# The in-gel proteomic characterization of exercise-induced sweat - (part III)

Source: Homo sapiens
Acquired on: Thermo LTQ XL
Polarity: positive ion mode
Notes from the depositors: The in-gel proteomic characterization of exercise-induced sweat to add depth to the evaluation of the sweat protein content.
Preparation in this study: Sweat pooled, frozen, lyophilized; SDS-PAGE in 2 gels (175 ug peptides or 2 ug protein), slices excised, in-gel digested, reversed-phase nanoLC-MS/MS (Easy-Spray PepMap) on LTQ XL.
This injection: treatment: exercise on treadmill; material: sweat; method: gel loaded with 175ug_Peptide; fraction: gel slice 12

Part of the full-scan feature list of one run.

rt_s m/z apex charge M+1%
2446 883.873 2.9e3 - -
2465 541.225 4.0e3 - -
2465 1182.551 2.7e3 - -
2475 909.998 3.4e3 - -
2475 357.067 2.3e3 - -
2484 992.525 3.9e3 - -
2504 393.985 5.2e3 - -
2504 400.985 4.1e3 - -
2523 673.315 2.8e3 - -
2532 369.177 6.1e3 - -
2532 883.372 5.5e3 - -
2532 486.347 5.3e3 - -
2532 870.920 5.0e3 - -
2532 358.217 4.7e3 - -
2532 996.498 4.3e3 - -
2532 842.400 2.7e3 - -
2532 357.178 2.7e3 - -
2542 595.284 3.8e3 - -
2561 605.806 4.6e3 - -
2561 1252.581 2.8e3 - -
2570 1360.581 3.3e3 - -
2589 1204.245 2.5e3 3 153
2598 360.028 4.4e3 - -
2617 1117.543 5.9e3 - -
2617 1024.527 4.9e3 - -
2636 361.026 2.9e3 - -
2656 357.177 2.9e3 - -
2656 387.163 2.5e3 - -
2702 376.899 4.5e3 - -
2843 541.189 5.1e3 - -
2853 1015.530 6.1e3 - -
2853 705.285 5.7e3 - -
2862 1031.803 6.0e3 2 120
2862 1100.831 5.5e3 - -
2872 1205.122 6.0e3 - -
2872 1108.177 5.8e3 - -
2900 1105.561 5.5e3 - -
2900 1070.568 5.5e3 - -
2900 365.194 4.9e3 - -
2939 1338.396 5.5e3 - -
